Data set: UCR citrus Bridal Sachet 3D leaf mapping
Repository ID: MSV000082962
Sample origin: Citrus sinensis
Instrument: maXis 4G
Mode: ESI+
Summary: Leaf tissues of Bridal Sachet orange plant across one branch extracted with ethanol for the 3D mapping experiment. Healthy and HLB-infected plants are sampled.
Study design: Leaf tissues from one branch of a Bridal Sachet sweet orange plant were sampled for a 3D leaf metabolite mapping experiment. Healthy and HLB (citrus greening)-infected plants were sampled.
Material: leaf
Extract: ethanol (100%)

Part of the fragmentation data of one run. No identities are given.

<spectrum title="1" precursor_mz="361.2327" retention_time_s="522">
<mz>157.1026 183.0285 221.8511 265.0841 325.0747 359.0193 361.2333</mz>
<height>15.97 7.98 7.98 4.94 6.08 5.32 100.00</height>
</spectrum>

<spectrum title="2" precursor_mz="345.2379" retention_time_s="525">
<mz>217.1248 224.9370 231.0438 233.0737 251.0735 271.0063 273.0652 305.2475 309.1048 327.2093 343.1471 343.1938 343.6986 345.2393</mz>
<height>7.04 5.07 3.10 5.07 5.91 5.91 6.20 4.79 7.32 3.10 5.35 9.86 7.89 100.00</height>
</spectrum>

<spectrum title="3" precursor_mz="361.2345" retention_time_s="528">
<mz>89.0597 190.0407 303.1237 316.8943 326.6635 353.1348 356.3067 359.1263 361.2307</mz>
<height>17.97 6.92 13.83 15.21 14.28 12.45 5.53 17.52 100.00</height>
</spectrum>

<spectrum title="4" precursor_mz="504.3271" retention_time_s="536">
<mz>184.9488 189.1690 254.9011 263.0159 263.0514 319.1081 320.1173 320.9023 375.1721 376.1728 398.2008 420.0467 431.2316 432.2273 442.7276 456.9333 459.2760 487.2984 488.2985 489.1812 501.2995 504.3195</mz>
<height>5.70 7.12 5.13 5.41 14.82 31.35 8.83 6.84 51.56 25.07 9.12 6.84 33.06 5.41 6.84 7.98 6.84 100.00 10.25 6.56 6.84 14.53</height>
</spectrum>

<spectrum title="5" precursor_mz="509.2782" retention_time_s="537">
<mz>167.0181 264.0475 320.1111 355.2077 415.2299 425.1698 453.5258 454.1874 461.9099 490.3159 507.2971 509.2779</mz>
<height>6.97 7.32 6.62 5.92 6.97 7.67 5.23 7.67 8.01 11.85 20.21 100.00</height>
</spectrum>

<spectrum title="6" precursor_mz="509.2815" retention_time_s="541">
<mz>170.9769 177.0546 231.0795 246.9896 279.2375 285.1025 286.1026 367.1450 398.1625 435.7133 441.2134 453.2260 468.8669 475.2799 492.2837 506.3264 507.2663 509.2849</mz>
<height>8.51 7.23 13.20 6.38 7.66 6.81 10.21 8.51 6.81 10.21 8.94 6.81 7.23 8.94 5.96 6.81 22.56 100.00</height>
</spectrum>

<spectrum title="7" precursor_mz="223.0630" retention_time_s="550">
<mz>86.0932 88.0409 125.0655 158.0179 159.8914 172.9574 182.9502 184.1084 185.0798 187.0182 195.1395 200.9713 203.1368 205.9960 207.0256 207.0943 212.0951 220.0203 221.1465 223.0640</mz>
<height>5.33 6.67 8.00 10.00 6.67 10.33 10.00 9.33 13.33 10.33 7.67 14.00 9.33 4.33 7.00 11.66 6.34 4.33 35.01 100.00</height>
</spectrum>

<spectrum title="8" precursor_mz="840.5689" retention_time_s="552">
<mz>89.0572 121.0635 133.0852 149.0878 160.1199 166.9033 191.1053 224.8651 230.9922 233.1909 253.1353 259.2040 277.2157 278.2204 290.9527 310.9170 374.1832 633.6934 753.3266 811.0526 823.5044 840.5724</mz>
<height>19.32 11.87 31.18 9.16 9.16 10.85 9.16 8.14 8.14 11.19 9.83 21.35 44.41 11.19 10.51 10.85 10.51 8.47 10.51 8.81 11.52 100.00</height>
</spectrum>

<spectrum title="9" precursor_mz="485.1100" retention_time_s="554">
<mz>89.0581 121.0631 133.0838 151.1008 165.0889 177.1104 224.0679 224.9274 225.0580 226.0640 227.0419 233.1917 277.2188 278.2146 300.0622 315.1787 331.2236 359.2192 360.2107 396.1186 471.3293 485.1163</mz>
<height>24.73 13.45 29.81 8.73 22.55 23.28 13.82 8.00 10.91 10.91 9.45 23.63 13.82 11.64 12.73 9.45 13.09 12.37 9.09 9.45 51.66 100.00</height>
</spectrum>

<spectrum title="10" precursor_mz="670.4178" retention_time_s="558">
<mz>156.0734 171.0636 188.0631 232.0915 243.1207 246.1124 247.1059 272.1635 287.1495 331.1692 335.1939 342.9973 347.1497 350.8843 391.2108 392.1766 421.2392 435.2165 491.7712 508.3944 667.4565 670.4216</mz>
<height>3.44 6.74 2.72 2.86 4.44 4.73 5.01 2.86 3.58 4.58 3.01 3.44 3.73 3.29 2.72 3.44 4.16 4.58 3.73 3.15 6.45 100.00</height>
</spectrum>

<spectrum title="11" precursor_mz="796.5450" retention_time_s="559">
<mz>89.0592 133.0896 147.0801 149.0969 165.0981 177.1105 207.1342 209.1219 219.1166 233.1908 260.2029 277.2145 321.2408 479.2376 534.2516 559.3687 708.3998 729.4209 768.2173 779.5068 780.5107 796.5402</mz>
<height>3.31 6.88 3.97 3.31 3.84 3.84 4.24 3.97 4.77 15.76 4.10 21.59 5.17 3.31 3.84 3.58 3.58 3.31 3.71 8.61 4.37 100.00</height>
</spectrum>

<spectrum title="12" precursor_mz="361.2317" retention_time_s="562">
<mz>89.0748 115.0361 145.0147 167.0037 176.9332 303.1669 331.2990 338.8982 359.1945 361.2313</mz>
<height>16.44 10.67 10.67 8.89 7.56 10.67 11.55 9.33 5.33 100.00</height>
</spectrum>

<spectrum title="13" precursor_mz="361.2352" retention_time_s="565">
<mz>268.2851 276.9915 278.9870 283.2505 299.1203 341.2462 353.1250 359.2178 361.2336</mz>
<height>14.48 7.02 7.89 16.22 11.40 5.26 9.21 8.77 100.00</height>
</spectrum>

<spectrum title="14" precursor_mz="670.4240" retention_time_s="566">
<mz>89.0428 89.0581 90.0622 169.0159 172.0689 243.1468 271.1773 276.1173 315.1769 331.1779 332.1727 403.2520 463.7346 496.8915 597.3294 619.2345 666.4675 667.4325 667.4620 667.5277 668.4229 670.4205</mz>
<height>3.26 4.02 3.26 4.40 2.76 3.14 3.52 2.64 7.66 5.40 3.26 2.89 3.77 2.76 4.52 3.14 8.79 3.14 5.02 3.14 3.89 100.00</height>
</spectrum>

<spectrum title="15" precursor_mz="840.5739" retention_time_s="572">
<mz>87.0420 89.0604 133.0865 141.0472 165.0925 175.0860 179.1253 215.0927 223.1540 232.0906 233.1875 261.2234 262.2214 277.2212 278.2153 309.1926 431.8675 455.2810 539.3468 713.4440 729.4261 840.5667</mz>
<height>6.45 6.20 9.43 6.70 7.45 5.95 8.44 5.71 5.21 7.94 15.88 6.20 5.21 9.68 9.18 5.46 5.95 8.44 6.95 5.95 5.95 100.00</height>
</spectrum>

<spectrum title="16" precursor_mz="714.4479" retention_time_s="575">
<mz>87.0422 119.0460 155.0654 171.0608 183.1005 199.0921 202.0851 260.1185 262.9078 271.1501 277.2144 359.1962 374.8777 375.1976 455.9591 463.2506 464.2524 464.7487 479.2565 641.3517 711.9896 714.4450</mz>
<height>4.07 3.80 3.93 6.65 3.53 3.12 3.53 3.53 3.12 5.83 3.53 3.39 5.70 5.15 3.80 5.43 4.34 3.39 4.48 7.87 4.07 100.00</height>
</spectrum>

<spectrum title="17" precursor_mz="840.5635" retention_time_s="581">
<mz>89.0574 118.0761 119.0849 121.0661 121.0968 123.1164 131.0653 147.0826 163.1087 164.9225 173.0508 177.1118 233.1891 234.1931 254.9296 277.2249 278.2246 312.8239 353.2209 551.2946 823.5280 840.5681</mz>
<height>24.90 9.64 16.47 14.05 11.65 10.44 19.27 20.89 9.64 9.64 9.64 16.06 25.29 25.29 10.04 18.07 18.87 12.45 9.64 11.24 13.26 100.00</height>
</spectrum>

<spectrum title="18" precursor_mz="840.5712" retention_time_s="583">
<mz>89.0561 90.0585 117.0680 121.0639 133.0843 134.0881 149.0956 177.1293 222.1328 233.1908 235.2040 277.2163 324.0038 332.1701 365.2130 373.2788 469.0183 504.8603 510.7808 519.9982 823.5576 840.5706</mz>
<height>27.20 6.14 9.36 7.60 23.68 7.60 9.65 7.60 7.31 17.83 7.31 46.48 5.55 5.85 7.60 9.65 7.60 5.85 9.65 7.60 7.31 100.00</height>
</spectrum>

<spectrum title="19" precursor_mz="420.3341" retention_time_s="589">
<mz>89.0581 99.1133 133.0886 169.9543 171.1374 172.1380 173.1427 221.1328 233.2094 234.1104 280.8642 385.2775 401.1358 403.3000</mz>
<height>7.15 14.69 5.65 3.39 100.00 6.59 3.39 2.45 4.14 5.65 2.64 3.77 3.77 3.77</height>
</spectrum>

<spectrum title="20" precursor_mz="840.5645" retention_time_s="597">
<mz>103.0553 133.0857 135.1188 147.0800 165.0917 177.1068 210.1165 233.1898 235.1904 245.1841 277.2086 306.1277 321.2434 353.2207 448.2741 499.3457 639.3583 741.3514 787.4597 823.5511 838.4061 840.5672</mz>
<height>7.71 5.54 5.30 9.40 6.02 8.92 6.02 9.64 5.54 5.30 20.00 10.12 7.47 5.54 5.54 5.30 5.06 7.23 6.26 9.16 5.30 100.00</height>
</spectrum>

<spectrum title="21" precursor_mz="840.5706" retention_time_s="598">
<mz>89.0579 133.0852 136.1241 176.0861 177.1114 209.1100 233.1949 234.1896 243.1206 277.2264 313.2690 322.9331 331.1635 492.3543 546.1493 669.4199 731.4383 755.4333 808.9869 818.8286 823.5489 840.5667</mz>
<height>31.98 15.83 11.18 7.14 6.52 6.52 24.84 18.63 8.70 9.94 6.83 8.07 6.83 7.45 8.70 12.11 10.56 9.63 7.76 8.07 9.63 100.00</height>
</spectrum>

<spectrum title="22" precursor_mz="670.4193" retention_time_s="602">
<mz>87.0417 177.1170 232.0840 243.1184 271.1517 272.1459 273.9278 287.1532 289.0908 303.1456 331.1667 385.1010 391.1998 434.8742 545.4080 592.9991 597.3244 598.3157 667.2303 667.4726 668.2869 670.4189</mz>
<height>2.12 2.48 3.10 3.45 3.36 2.57 2.92 2.74 2.12 2.30 2.12 3.01 3.36 2.21 2.57 2.65 2.74 2.65 3.01 5.40 2.83 100.00</height>
</spectrum>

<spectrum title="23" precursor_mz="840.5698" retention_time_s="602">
<mz>89.0574 90.0599 117.0660 121.0518 133.0649 133.0828 147.0550 165.0881 177.1106 193.1174 205.1562 233.1871 234.2005 236.9000 259.1230 259.2051 261.2179 277.2152 405.1627 669.3867 713.4206 840.5658</mz>
<height>33.64 11.82 7.28 6.67 6.67 7.88 6.97 9.70 13.02 8.79 7.28 18.79 7.88 12.43 10.00 8.18 9.09 26.66 9.09 7.28 6.97 100.00</height>
</spectrum>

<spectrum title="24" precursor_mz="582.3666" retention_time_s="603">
<mz>86.0957 107.0813 166.0933 169.0849 171.0606 179.0610 182.1883 184.1007 215.0795 243.1166 262.0960 283.2539 297.1335 347.1408 359.1382 375.7953 387.2316 469.2247 509.2672 579.4276 580.0696 582.3692</mz>
<height>2.20 2.30 2.60 2.81 1.90 1.90 2.11 2.30 2.30 3.61 2.20 2.90 1.80 3.11 2.20 3.21 1.70 1.70 5.81 1.80 1.80 100.00</height>
</spectrum>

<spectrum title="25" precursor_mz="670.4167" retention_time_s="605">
<mz>122.0581 171.0690 183.0964 184.9819 231.1111 243.1178 259.1072 303.1461 321.1962 358.9253 419.2306 546.3835 597.2906 597.3468 597.4078 621.4336 664.4634 667.4479 667.4821 668.2638 668.9046 670.4211</mz>
<height>1.91 3.52 3.45 1.98 2.13 5.51 2.72 2.28 2.05 2.13 2.72 2.42 2.35 2.94 1.91 3.82 5.36 2.79 2.57 2.57 2.94 100.00</height>
</spectrum>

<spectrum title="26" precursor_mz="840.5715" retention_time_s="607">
<mz>89.0587 121.0633 133.0845 147.0802 165.0916 167.1058 177.1131 191.1020 233.1908 238.1630 253.1523 277.2189 287.1515 302.1716 372.9551 536.3145 613.3107 643.4869 774.4387 823.5674 824.5479 840.5642</mz>
<height>11.06 7.53 12.45 3.84 4.92 6.30 5.84 4.76 17.05 3.53 4.76 13.83 3.99 4.30 3.69 5.22 4.92 6.14 4.30 8.45 7.68 100.00</height>
</spectrum>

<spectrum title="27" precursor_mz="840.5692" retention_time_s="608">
<mz>87.0451 89.0575 147.0805 173.0989 177.1319 178.1275 213.1089 233.1861 234.1924 243.1208 277.2137 279.2174 303.2264 436.2233 519.2539 595.3311 710.2244 809.9908 823.5364 823.5662 824.5630 840.5644</mz>
<height>12.62 40.89 5.61 7.48 7.01 6.31 6.77 20.56 7.01 6.08 21.73 5.61 7.24 5.61 5.37 6.31 5.61 6.08 8.18 9.11 6.31 100.00</height>
</spectrum>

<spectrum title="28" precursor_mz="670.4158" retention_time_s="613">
<mz>121.0594 243.1171 257.1381 266.1671 271.1508 277.2023 315.1641 331.1654 347.9221 350.9197 396.7195 419.2179 435.2178 597.3018 607.0722 609.5013 636.1924 666.4820 667.2721 667.4689 668.8473 670.4191</mz>
<height>2.74 2.84 3.75 3.14 2.84 2.94 2.43 3.04 3.04 2.43 2.43 4.97 2.84 5.07 2.33 2.23 2.33 2.53 2.43 3.45 2.23 100.00</height>
</spectrum>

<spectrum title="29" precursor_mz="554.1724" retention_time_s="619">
<mz>207.0241 223.0627 224.0603 225.0408 226.0445 227.0198 266.9988 281.0490 283.0436 284.0304 285.0105 286.0052 297.0783 299.0590 300.0602 355.0652 356.0714 359.0287 371.0988 372.1063 373.0907 519.1371</mz>
<height>8.37 80.91 20.10 78.22 15.41 13.90 21.95 18.26 8.71 10.22 39.36 8.54 14.75 52.59 19.43 46.73 11.90 13.06 100.00 15.75 23.28 12.40</height>
</spectrum>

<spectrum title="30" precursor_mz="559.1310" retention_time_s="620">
<mz>87.0458 89.0567 152.0309 210.0367 223.0607 225.0566 227.0324 234.1880 277.2164 287.0076 301.0554 302.0601 355.0710 357.0667 358.0800 359.2073 371.0917 372.0917 373.1020 447.2628 484.8934 559.1365</mz>
<height>8.31 23.54 8.65 9.00 18.33 16.61 11.07 9.00 18.69 9.69 15.92 9.69 11.42 11.77 13.49 8.31 10.38 22.49 18.69 10.03 8.31 100.00</height>
</spectrum>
